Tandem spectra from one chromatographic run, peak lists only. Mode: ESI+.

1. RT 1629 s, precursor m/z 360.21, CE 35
147.9644 (8)
185.1511 (12)
213.0557 (100)
245.0451 (8)

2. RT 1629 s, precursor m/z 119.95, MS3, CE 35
90.8689 (5)
92.9594 (100)
102.8638 (30)

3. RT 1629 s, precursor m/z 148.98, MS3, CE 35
130.9157 (100)

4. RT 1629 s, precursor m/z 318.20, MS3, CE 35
125.9972 (27)
167.9379 (82)
210.0903 (17)
228.0068 (100)

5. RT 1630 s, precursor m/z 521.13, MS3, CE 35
167.8785 (4)
228.0084 (9)
318.1364 (100)
335.8846 (9)

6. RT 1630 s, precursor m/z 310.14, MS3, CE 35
166.0741 (11)
178.1167 (6)
244.1481 (10)
264.2459 (15)
282.0930 (18)
292.2204 (100)

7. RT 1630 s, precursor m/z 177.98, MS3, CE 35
132.0042 (100)

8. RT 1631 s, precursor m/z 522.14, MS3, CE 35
168.0334 (11)
228.0803 (18)
228.7489 (8)
318.3143 (65)
319.2787 (100)
337.1927 (25)

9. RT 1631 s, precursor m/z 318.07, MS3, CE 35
125.8110 (6)
137.7662 (20)
150.0469 (17)
168.0185 (87)
228.0476 (100)
239.7923 (12)

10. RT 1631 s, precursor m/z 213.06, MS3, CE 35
185.1270 (100)

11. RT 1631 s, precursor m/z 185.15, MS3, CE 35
85.9937 (100)

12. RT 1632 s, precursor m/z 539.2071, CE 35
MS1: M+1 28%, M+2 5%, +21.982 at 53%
227.9736 (9)
318.2104 (100)
336.0558 (7)
521.1339 (86)

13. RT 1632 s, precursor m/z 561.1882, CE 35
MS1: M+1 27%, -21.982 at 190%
250.0954 (4)
340.1688 (100)
358.1793 (4)
460.3214 (41)
489.3273 (27)
543.2581 (71)

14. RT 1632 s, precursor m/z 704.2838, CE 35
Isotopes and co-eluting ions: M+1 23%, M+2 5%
427.0646 (45)
458.1379 (28)
490.0021 (18)
526.0482 (67)
539.4191 (100)
597.6815 (60)
687.5180 (79)

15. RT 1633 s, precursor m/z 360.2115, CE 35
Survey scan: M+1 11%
148.0407 (7)
185.0223 (17)
213.0937 (100)
245.2394 (7)
342.2312 (5)

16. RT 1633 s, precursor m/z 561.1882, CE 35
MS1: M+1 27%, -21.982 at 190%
340.1207 (100)
341.1281 (17)
358.1785 (7)
460.3325 (54)
461.1877 (12)
471.3806 (11)
489.3368 (28)
490.2296 (6)
543.2515 (51)
544.1223 (16)

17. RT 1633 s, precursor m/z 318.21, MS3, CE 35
126.0051 (26)
167.9968 (64)
210.0421 (13)
227.9480 (100)

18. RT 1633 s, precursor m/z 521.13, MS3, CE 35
167.8569 (6)
227.9851 (8)
318.1507 (100)
336.1468 (14)

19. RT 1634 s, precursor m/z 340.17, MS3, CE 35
124.9134 (6)
147.8970 (8)
250.0983 (100)
252.4266 (6)
268.1910 (12)

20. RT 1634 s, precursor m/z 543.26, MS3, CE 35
250.0497 (26)
340.1484 (100)
358.1320 (52)
472.5567 (5)

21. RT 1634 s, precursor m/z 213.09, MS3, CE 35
185.0417 (100)

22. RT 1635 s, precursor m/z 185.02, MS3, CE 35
71.9348 (74)
86.0032 (100)

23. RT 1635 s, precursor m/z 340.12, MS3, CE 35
124.9387 (26)
147.9090 (33)
190.0031 (6)
237.1247 (12)
250.1009 (100)
268.2656 (13)
306.7768 (6)

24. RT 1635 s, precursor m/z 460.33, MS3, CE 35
298.7418 (9)
340.2405 (100)
341.3434 (12)
400.3325 (36)
401.3755 (7)

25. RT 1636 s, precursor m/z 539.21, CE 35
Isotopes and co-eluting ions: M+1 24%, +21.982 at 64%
228.0728 (4)
318.1381 (100)
336.1878 (6)
521.2023 (87)

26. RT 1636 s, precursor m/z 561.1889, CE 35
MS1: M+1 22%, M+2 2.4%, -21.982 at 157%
244.0688 (6)
268.2728 (4)
340.1304 (100)
460.2754 (52)
461.4592 (6)
489.1995 (16)
543.3052 (38)
544.3338 (11)

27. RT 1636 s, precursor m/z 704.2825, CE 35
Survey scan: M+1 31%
409.2543 (54)
539.1099 (100)
601.6350 (60)

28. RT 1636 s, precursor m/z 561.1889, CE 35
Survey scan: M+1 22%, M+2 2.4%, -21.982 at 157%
340.2577 (100)
341.1693 (14)
358.2258 (6)
460.3673 (55)
461.4272 (5)
489.3342 (33)
490.2883 (6)
501.2496 (4)
543.2811 (78)
544.3958 (24)

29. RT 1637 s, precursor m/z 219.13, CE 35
132.0448 (47)
173.0824 (86)
201.0573 (100)

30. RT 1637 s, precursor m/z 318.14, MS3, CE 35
125.9364 (48)
168.0838 (84)
210.1291 (15)
227.9959 (100)

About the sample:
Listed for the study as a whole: food metagenome, blank sample
Acquired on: LTQ-FT (Thermo Fisher Scientific)
Sample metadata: organism: food metagenome; food: Cheese (Parmesan)
Dataset: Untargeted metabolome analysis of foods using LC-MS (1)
